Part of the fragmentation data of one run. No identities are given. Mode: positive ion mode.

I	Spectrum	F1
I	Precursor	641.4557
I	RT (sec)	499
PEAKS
98.985  6
236.154  9
269.097  6
295.110  5
317.207  8
329.216  6
333.212  6
337.201  6
345.214  5
380.315  11
479.403  8
595.414  6
639.441  33
641.459  100

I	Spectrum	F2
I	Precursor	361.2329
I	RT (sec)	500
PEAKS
119.085  2
205.002  3
220.053  3
256.033  3
321.242  4
327.294  3
355.095  3
358.376  4
359.218  25
359.368  2
361.235  100

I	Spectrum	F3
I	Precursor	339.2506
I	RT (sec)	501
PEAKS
109.101  9
111.077  6
125.101  6
135.114  7
140.120  7
247.207  9
253.234  6
258.210  6
273.190  9
275.199  6
293.211  100
294.211  14
321.237  12
337.198  7

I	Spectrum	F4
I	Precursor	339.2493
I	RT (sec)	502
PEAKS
99.081  8
105.069  10
121.066  8
123.117  11
151.110  9
257.195  7
265.215  8
275.198  19
291.190  8
293.212  100
294.212  42
321.239  12
322.247  7
337.230  8

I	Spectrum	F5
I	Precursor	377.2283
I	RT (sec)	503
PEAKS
113.061  8
125.059  12
133.104  7
165.051  6
266.127  7
273.130  7
293.222  5
319.187  6
329.243  8
329.715  7
352.993  7
375.228  10
375.318  7
377.231  100

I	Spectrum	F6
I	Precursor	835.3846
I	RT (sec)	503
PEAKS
239.068  7
353.168  8
363.168  9
365.171  6
604.256  7
637.243  8
638.242  8
639.210  6
653.242  6
655.263  7
656.236  7
656.278  7
753.376  8
835.389  100

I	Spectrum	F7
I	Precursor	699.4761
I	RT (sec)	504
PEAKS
347.214  5
359.219  35
360.221  5
361.236  100
362.238  17
363.242  5
365.261  5

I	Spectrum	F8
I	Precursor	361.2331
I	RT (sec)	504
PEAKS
151.147  2
191.105  2
232.037  2
267.001  2
280.231  3
300.008  2
323.228  2
331.084  2
358.373  3
359.219  44
361.236  100

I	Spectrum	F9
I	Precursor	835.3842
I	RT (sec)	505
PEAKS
239.071  9
257.079  8
293.087  8
337.181  10
338.187  8
363.159  8
583.208  7
621.213  8
622.258  8
681.250  10
781.366  8
817.350  8
818.378  7
835.387  100

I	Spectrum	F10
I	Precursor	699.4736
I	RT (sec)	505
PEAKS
345.208  4
359.221  57
360.221  16
361.235  100
362.238  27
363.242  4
365.268  13

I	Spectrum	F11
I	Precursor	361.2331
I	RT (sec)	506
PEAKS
91.092  3
159.123  2
183.136  2
341.364  2
357.840  2
358.367  6
359.220  43
359.365  3
361.235  100

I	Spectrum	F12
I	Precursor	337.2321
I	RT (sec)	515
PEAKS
108.053  10
147.116  6
171.108  5
199.135  11
248.168  6
275.199  22
277.205  5
291.168  4
293.212  100
294.215  16
316.201  6
321.241  9
321.753  6
337.231  17

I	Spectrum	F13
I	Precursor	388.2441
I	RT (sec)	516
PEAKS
106.044  5
125.051  6
149.022  5
166.121  4
176.115  6
194.116  4
223.149  5
276.120  13
281.187  6
346.265  7
385.285  7
388.246  100

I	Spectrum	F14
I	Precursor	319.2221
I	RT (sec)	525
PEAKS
219.173  9
257.196  9
275.202  11
277.213  6
308.206  7
309.724  13
317.215  10
319.223  100

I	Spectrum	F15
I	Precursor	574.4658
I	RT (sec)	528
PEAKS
97.102  6
109.102  9
111.116  8
125.132  7
195.212  6
279.311  8
361.382  31
362.388  10
379.393  100
380.395  25
395.386  14
397.346  12
397.405  29
415.413  52

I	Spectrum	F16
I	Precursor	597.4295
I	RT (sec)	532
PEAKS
98.976  7
135.067  7
140.092  7
302.206  8
314.287  8
317.181  6
319.222  29
321.241  10
362.224  10
435.381  14
436.379  13
474.370  10
595.387  8
597.431  100

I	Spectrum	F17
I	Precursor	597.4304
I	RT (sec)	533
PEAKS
302.207  7
318.196  3
319.223  26
320.233  4
435.383  5
450.297  6
512.408  5
595.331  3
595.419  4
597.435  100

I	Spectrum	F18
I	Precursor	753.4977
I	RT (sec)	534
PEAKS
276.120  5
302.210  6
328.222  5
361.229  14
362.239  5
388.247  100
389.251  28
390.245  8
391.239  5
401.112  4
457.293  9
597.333  7
753.487  22

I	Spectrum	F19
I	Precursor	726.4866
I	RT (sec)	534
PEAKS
194.123  5
276.122  10
361.235  100
362.235  15
388.246  51
389.248  17

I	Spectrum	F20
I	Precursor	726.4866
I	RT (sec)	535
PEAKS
163.154  6
223.125  9
228.166  6
315.137  6
341.172  7
361.234  100
362.240  21
388.245  33
389.251  10
391.245  15
423.259  5
474.291  5
723.512  6
724.621  5

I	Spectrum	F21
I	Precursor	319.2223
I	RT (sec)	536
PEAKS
105.072  7
107.084  9
111.082  7
121.060  7
125.092  6
145.113  8
149.091  9
191.147  7
195.001  8
217.144  6
219.172  10
227.029  8
275.200  9
319.224  100

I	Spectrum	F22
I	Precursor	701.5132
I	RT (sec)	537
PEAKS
133.096  7
187.090  7
277.103  7
282.228  7
311.246  7
319.224  16
343.220  7
361.230  30
362.237  10
375.259  8
399.231  8
407.240  6
698.477  8
701.517  100

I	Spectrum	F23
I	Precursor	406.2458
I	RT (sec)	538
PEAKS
163.116  13
204.075  14
220.207  14
223.156  15
239.128  16
251.128  15
337.232  36
369.260  34
370.271  12
388.241  13
397.230  11
397.752  17
399.754  12
406.246  100

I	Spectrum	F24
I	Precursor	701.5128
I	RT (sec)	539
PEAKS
122.084  5
317.185  4
325.237  5
343.228  5
361.232  9
369.256  4
383.218  4
409.256  5
443.242  6
445.241  4
551.339  5
681.560  3
699.497  7
701.518  100

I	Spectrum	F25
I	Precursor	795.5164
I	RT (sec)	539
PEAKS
207.209  8
221.161  8
288.059  8
311.139  11
344.203  8
409.255  100
410.253  15
411.256  9
539.333  8
563.492  5
668.597  8

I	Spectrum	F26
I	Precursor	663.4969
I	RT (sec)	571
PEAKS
93.067  5
277.218  4
323.259  10
334.236  4
345.239  100
346.239  19
403.396  11
404.394  6
421.404  6
465.429  17
483.438  18
484.447  9
501.450  10
502.456  7

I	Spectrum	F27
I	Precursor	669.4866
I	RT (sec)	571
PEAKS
345.240  100
346.243  21
667.475  10
669.490  17

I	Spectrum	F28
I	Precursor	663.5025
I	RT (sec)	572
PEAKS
345.240  100
346.242  8
403.395  8
404.398  5
465.431  9
466.437  4
483.441  11
484.446  6
501.451  7

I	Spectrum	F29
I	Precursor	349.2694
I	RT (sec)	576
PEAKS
333.203  5
333.284  6
335.153  6
347.250  18
347.314  6
349.272  100

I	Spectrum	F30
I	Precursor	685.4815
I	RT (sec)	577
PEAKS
225.127  6
236.148  7
325.280  8
345.241  9
346.246  6
474.376  10
489.178  6
523.431  12
597.397  7
646.242  6
682.424  7
682.549  8
683.469  11
685.485  100

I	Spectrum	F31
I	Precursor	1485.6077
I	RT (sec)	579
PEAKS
155.069  6
241.107  3
259.121  3
327.141  2
329.148  1
350.292  2
413.180  2
414.182  2
539.200  2
626.257  2
785.527  2
1481.672  4
1482.673  5
1485.613  100

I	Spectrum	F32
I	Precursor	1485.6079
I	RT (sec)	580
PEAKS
155.072  4
241.116  6
625.241  5
1480.668  4
1481.668  4
1482.679  4
1485.613  100

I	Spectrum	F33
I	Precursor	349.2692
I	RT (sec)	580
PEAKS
221.129  6
294.978  6
347.256  11
349.271  100

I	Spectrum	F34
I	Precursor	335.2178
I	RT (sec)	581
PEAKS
168.028  7
262.144  7
333.161  5
333.200  6
333.238  15
335.219  100

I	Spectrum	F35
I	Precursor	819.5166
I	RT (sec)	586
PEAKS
153.054  6
184.077  14
227.124  11
276.183  5
421.256  100
422.258  36
423.265  10
474.393  6
475.383  10
504.330  5
505.329  5
508.300  6
816.543  6
817.487  7

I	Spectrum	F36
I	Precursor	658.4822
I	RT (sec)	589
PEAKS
335.217  9
345.240  10
347.256  100
348.260  20
420.251  5
474.378  7
658.490  17

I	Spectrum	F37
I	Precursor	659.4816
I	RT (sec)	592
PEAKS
335.218  11
336.222  4
347.255  100
348.260  23

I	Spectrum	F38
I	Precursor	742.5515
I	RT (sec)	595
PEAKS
203.113  4
306.170  6
309.131  5
347.256  50
348.260  18
416.273  25
417.275  7
418.293  100
419.293  21
420.297  7
421.254  33
422.256  9
423.275  4
731.512  5

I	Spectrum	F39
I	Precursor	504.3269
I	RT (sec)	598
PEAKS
107.050  9
181.118  11
190.121  22
208.132  10
218.119  11
236.126  19
332.182  11
344.243  10
392.197  9
444.307  10
445.311  8
501.342  8
502.309  37
504.328  100

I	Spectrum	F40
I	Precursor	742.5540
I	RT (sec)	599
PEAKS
217.197  5
232.822  5
307.195  4
347.255  32
348.255  10
417.276  5
418.293  100
419.294  26
420.294  10
421.250  8
421.295  9
559.469  6
578.489  4
740.560  5

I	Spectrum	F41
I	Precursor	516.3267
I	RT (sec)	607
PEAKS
121.066  6
175.112  6
202.123  17
220.133  12
230.119  6
248.129  15
249.128  4
266.139  10
303.162  5
344.187  9
345.190  5
404.206  7
456.307  8
516.329  100

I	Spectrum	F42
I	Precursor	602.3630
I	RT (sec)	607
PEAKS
111.081  11
123.116  12
228.140  14
246.148  12
256.137  14
274.144  11
292.152  18
301.208  12
405.412  11
423.419  91
424.422  24
441.419  10
491.270  11
602.366  100

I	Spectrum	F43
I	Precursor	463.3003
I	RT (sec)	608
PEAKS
107.088  7
133.068  4
145.103  5
147.076  5
177.170  4
179.065  5
185.134  4
225.075  7
333.276  5
409.354  5
427.356  8
428.358  7
445.370  8
463.303  100

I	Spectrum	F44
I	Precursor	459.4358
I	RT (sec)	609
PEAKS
121.099  40
123.116  35
153.051  60
181.050  100
185.134  39
199.059  87
312.200  35
385.330  53
387.397  51
405.399  55
423.421  47
435.174  39
445.375  60
457.302  70

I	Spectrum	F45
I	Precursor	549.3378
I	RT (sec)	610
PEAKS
161.058  4
189.057  4
207.066  8
209.069  4
225.074  9
265.066  6
371.101  6
377.193  14
438.218  5
489.322  5
546.376  4
546.489  4
547.373  4
549.339  100

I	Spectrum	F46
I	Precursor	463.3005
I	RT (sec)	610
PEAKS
167.131  4
186.063  4
201.073  2
208.145  2
225.063  3
225.074  3
323.252  4
351.178  5
407.332  2
409.352  4
431.506  4
445.365  4
461.312  3
463.302  100

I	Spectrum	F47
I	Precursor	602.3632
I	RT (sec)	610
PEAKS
109.097  5
229.118  9
246.149  15
247.145  5
248.147  7
256.131  7
274.140  11
292.154  12
293.164  5
370.200  7
430.214  5
482.327  7
542.344  12
602.365  100

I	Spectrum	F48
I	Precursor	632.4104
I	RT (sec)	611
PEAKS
205.086  17
233.078  20
251.091  65
351.108  24
352.100  20
461.262  17
463.227  45
464.237  24
515.323  18
575.353  50
629.419  29
630.395  36
630.446  21
632.415  100

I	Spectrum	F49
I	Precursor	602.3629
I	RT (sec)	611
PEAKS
121.102  6
201.130  7
228.135  6
246.149  15
274.143  10
292.153  10
293.165  6
325.210  6
326.209  7
387.404  6
423.421  10
430.219  6
542.347  9
602.366  100

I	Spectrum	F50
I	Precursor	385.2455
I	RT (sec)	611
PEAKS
109.100  6
225.214  8
255.121  6
295.190  5
349.270  100
350.276  27
351.276  7
382.333  6
383.316  20
385.247  42

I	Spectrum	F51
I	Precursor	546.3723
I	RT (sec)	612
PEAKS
133.065  35
161.059  29
179.071  53
207.065  65
225.077  83
243.084  35
265.073  32
325.088  32
355.213  31
377.194  69
437.217  42
438.210  31
467.342  27
546.378  100

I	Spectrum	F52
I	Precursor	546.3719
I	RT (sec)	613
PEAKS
133.066  32
179.068  30
225.076  100
226.081  28
243.080  28
265.065  31
276.162  24
355.210  21
377.193  83
434.240  21
437.210  24
438.221  21
489.317  30
546.371  51

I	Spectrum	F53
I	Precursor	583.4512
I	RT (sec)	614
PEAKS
153.056  3
228.140  3
247.146  3
289.197  3
292.152  4
293.153  4
317.186  2
325.208  3
348.218  3
366.233  2
421.250  10
521.398  2
581.418  2
583.454  100

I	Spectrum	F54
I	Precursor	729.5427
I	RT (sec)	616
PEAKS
157.129  7
186.028  6
265.162  6
277.160  6
327.299  6
347.254  9
391.190  7
392.205  6
402.150  6
474.377  6
558.303  5
654.469  7
727.465  7
729.548  100

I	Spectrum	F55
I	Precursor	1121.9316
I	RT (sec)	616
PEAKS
125.132  11
165.163  10
375.398  28
376.404  14
393.410  50
394.414  23
411.420  26
412.425  10
429.430  88
430.433  31
561.473  100
562.473  35
563.476  9
583.453  9

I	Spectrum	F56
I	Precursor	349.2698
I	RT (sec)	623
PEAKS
131.089  9
207.180  5
208.976  7
263.755  8
305.247  10
310.202  6
344.188  8
347.176  9
347.254  46
349.270  100

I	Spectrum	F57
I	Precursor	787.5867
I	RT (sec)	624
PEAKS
193.098  10
236.143  6
306.149  7
341.174  6
460.378  6
508.329  5
512.361  6
586.393  7
702.480  6
785.507  13
785.602  8
785.866  8
787.587  100

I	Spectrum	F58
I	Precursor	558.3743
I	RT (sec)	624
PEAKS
97.101  11
109.100  13
111.118  26
139.146  14
167.178  12
193.192  11
375.399  56
376.404  20
393.407  100
394.413  20
411.418  73
412.423  17
429.427  36
558.376  21

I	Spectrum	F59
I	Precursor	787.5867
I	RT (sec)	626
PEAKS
71.052  8
184.068  18
196.139  8
236.148  6
237.145  6
283.260  6
304.082  8
325.107  9
427.266  7
474.379  10
515.373  7
784.602  9
785.497  10
787.589  100

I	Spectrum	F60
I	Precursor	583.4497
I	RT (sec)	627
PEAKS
158.101  7
158.997  8
161.062  9
169.087  7
237.157  8
282.284  8
331.840  8
341.249  8
363.258  11
523.383  10
568.493  9
580.392  11
581.436  90
583.451  100

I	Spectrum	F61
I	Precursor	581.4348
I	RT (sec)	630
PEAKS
149.136  13
173.133  10
177.163  11
191.179  10
205.199  12
206.194  9
252.205  10
311.296  10
325.217  9
521.404  10
523.387  9
543.440  14
561.450  14
581.436  100

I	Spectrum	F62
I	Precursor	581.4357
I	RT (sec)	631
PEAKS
123.114  9
143.107  7
149.142  7
159.117  14
163.149  10
189.161  13
223.141  9
299.274  7
543.440  11
544.446  10
561.447  7
562.556  8
577.886  7
581.436  100

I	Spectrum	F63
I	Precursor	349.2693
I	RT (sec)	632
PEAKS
306.247  5
347.259  7
349.272  100

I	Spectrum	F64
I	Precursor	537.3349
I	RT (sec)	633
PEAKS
150.817  7
167.067  9
193.048  9
202.114  9
208.132  10
236.129  24
272.151  10
294.141  7
366.262  9
426.283  16
535.258  11
535.324  51
535.428  9
537.339  100

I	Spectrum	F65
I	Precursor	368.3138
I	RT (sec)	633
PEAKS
107.081  5
135.115  5
136.837  7
137.099  6
182.187  5
279.273  5
280.264  10
310.252  7
326.302  19
353.307  6
366.273  8
366.368  5
368.315  100

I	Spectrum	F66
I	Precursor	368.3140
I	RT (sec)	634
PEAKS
95.088  4
109.099  8
135.118  5
141.127  5
154.119  5
169.096  5
228.198  5
280.263  20
326.307  17
327.306  8
366.267  6
368.316  100

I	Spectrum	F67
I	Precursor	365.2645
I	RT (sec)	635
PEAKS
95.085  14
109.102  27
121.105  15
142.159  35
145.103  14
147.118  20
154.126  23
245.227  15
280.264  54
326.304  88
327.303  20
363.176  18
363.286  17
365.265  100

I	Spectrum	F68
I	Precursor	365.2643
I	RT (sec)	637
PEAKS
93.906  5
95.050  6
119.086  6
142.159  6
149.024  6
200.163  11
280.260  20
281.294  5
298.277  6
307.261  5
322.277  6
326.309  14
363.257  10
365.265  100

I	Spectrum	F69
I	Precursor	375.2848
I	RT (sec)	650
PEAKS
91.057  6
93.065  13
121.101  7
135.119  5
149.132  6
155.083  5
157.101  16
159.117  18
160.120  7
237.163  9
249.156  9
293.226  6
375.286  100

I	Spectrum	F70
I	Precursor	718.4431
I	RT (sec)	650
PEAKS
244.166  15
252.159  9
289.159  10
302.217  15
304.156  9
332.145  12
334.160  17
335.161  10
546.298  14
606.333  14
658.431  11
659.429  10
716.437  21
718.447  100

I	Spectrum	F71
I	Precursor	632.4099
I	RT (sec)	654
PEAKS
205.085  13
209.081  10
217.140  11
233.080  18
243.127  10
244.133  14
251.090  14
293.171  10
417.269  9
460.265  18
572.385  17
629.395  17
630.393  21
632.412  100

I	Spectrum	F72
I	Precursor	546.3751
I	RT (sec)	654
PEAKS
161.060  30
179.068  37
183.066  19
185.080  23
207.065  50
225.076  82
245.103  22
263.125  17
281.142  20
355.212  19
377.197  27
434.259  24
544.362  23
546.375  100

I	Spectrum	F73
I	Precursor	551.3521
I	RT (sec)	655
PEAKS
139.074  15
167.071  22
179.070  11
185.080  26
207.065  7
225.077  12
377.194  8
379.212  8
437.214  6
439.226  7
440.239  7
489.321  8
549.340  75
551.354  100

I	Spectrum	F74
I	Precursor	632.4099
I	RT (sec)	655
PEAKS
206.092  7
233.078  8
251.095  10
267.142  8
269.100  9
293.170  20
308.155  14
460.269  10
464.237  8
572.399  9
573.400  8
629.419  13
630.408  18
632.413  100

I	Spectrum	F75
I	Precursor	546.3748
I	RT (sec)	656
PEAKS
151.078  13
161.058  36
179.072  15
185.078  18
207.066  38
225.075  15
275.161  10
281.142  16
355.212  20
375.309  14
543.374  11
543.421  11
544.360  23
546.378  100

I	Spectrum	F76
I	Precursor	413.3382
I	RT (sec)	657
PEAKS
109.106  9
133.100  7
140.022  8
149.135  8
173.133  8
175.118  9
200.149  7
215.163  8
246.160  8
260.088  9
276.150  7
375.300  7
411.297  7
413.341  100

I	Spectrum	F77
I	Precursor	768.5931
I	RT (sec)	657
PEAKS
236.145  28
390.250  12
431.172  12
456.363  15
474.375  41
475.380  16
512.362  13
628.485  16
750.576  12
751.580  11
765.522  10
765.632  11
766.580  21
768.595  100

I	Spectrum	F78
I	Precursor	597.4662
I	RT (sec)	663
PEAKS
129.093  7
220.124  6
238.105  9
313.277  4
355.065  4
357.082  6
410.255  5
452.410  4
582.415  4
594.227  10
594.448  5
595.258  4
595.458  4
597.468  100

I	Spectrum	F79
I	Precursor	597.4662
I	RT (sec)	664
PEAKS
154.058  4
187.106  3
191.105  6
233.076  3
236.148  3
238.110  5
297.093  3
311.294  5
362.254  3
375.154  4
474.380  5
595.406  3
595.456  3
597.469  100

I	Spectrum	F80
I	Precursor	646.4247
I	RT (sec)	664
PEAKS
159.076  10
223.096  14
234.150  11
274.140  10
280.152  12
362.161  10
474.281  10
532.275  14
534.303  11
585.392  11
586.406  14
587.405  10
644.410  76
646.425  100

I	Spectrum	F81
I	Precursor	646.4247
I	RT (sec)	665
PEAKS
207.138  9
234.148  19
235.149  8
241.108  10
246.148  12
280.155  11
281.162  9
321.164  9
474.280  18
534.306  9
584.388  11
586.407  12
644.411  72
646.429  100

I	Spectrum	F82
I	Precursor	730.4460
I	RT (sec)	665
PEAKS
282.148  8
288.156  10
300.159  14
306.170  9
318.173  9
346.166  10
364.174  7
380.316  7
498.277  9
610.409  14
670.424  15
672.442  8
673.456  11
730.448  100

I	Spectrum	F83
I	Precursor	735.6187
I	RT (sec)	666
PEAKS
249.111  15
260.166  14
288.156  20
306.169  29
380.311  47
381.328  12
474.383  28
560.317  16
672.452  12
731.446  15
731.484  14
732.461  100
733.472  55
735.626  74

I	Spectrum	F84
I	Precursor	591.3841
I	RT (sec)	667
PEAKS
133.102  4
207.095  4
279.091  4
288.109  4
305.314  4
335.210  4
339.182  3
478.275  6
479.259  17
480.269  5
553.456  4
589.395  7
589.439  5
591.385  100

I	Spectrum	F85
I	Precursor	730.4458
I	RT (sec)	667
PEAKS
260.165  14
272.166  9
282.150  11
300.158  15
306.169  12
307.177  8
318.169  15
346.168  18
347.170  12
610.399  8
670.430  23
671.433  12
672.443  12
730.449  100

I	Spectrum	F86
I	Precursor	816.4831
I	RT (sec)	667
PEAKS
275.130  8
326.168  13
332.185  11
333.194  8
344.182  13
354.166  10
390.194  8
696.443  11
698.463  12
756.472  12
757.489  13
813.517  13
814.523  12
816.486  100

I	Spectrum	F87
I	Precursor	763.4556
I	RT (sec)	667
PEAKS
236.150  38
456.372  29
474.381  95
475.379  20
528.352  27
591.309  21
614.531  20
759.570  24
760.490  32
760.563  23
760.602  29
761.509  33
761.644  46
763.459  100

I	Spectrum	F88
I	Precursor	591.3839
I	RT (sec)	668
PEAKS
151.154  3
187.071  3
223.103  4
253.941  4
279.083  5
367.134  3
402.417  3
405.190  5
423.197  3
461.250  6
479.261  16
480.266  8
589.398  4
591.389  100

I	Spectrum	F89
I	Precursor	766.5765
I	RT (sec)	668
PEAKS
144.103  9
236.152  29
457.369  8
474.380  51
475.380  17
476.383  8
510.343  13
528.352  10
661.503  12
748.574  8
763.464  24
764.459  25
764.654  14
766.582  100

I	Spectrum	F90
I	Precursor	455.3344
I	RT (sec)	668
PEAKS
153.054  100
154.060  14
171.066  33
283.191  28
284.195  12

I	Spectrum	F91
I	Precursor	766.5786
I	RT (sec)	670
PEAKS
236.150  21
454.375  7
456.374  10
474.379  48
475.386  14
510.336  9
511.340  8
528.348  22
703.450  9
748.573  8
763.460  34
763.640  7
764.463  22
766.583  100

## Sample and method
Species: Cyanobacteria
Instrument: maXis
Preparation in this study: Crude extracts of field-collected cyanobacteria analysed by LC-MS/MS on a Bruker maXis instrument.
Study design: A crude extract library of field-collected marine cyanobacteria from Panama and the Red Sea, profiled by LC-MS/MS for natural product discovery. Each run is a different field collection, with no designed comparison between groups.
Sample: method: maXis LC-MS/MS; material: field-collected marine cyanobacteria crude extract
Study: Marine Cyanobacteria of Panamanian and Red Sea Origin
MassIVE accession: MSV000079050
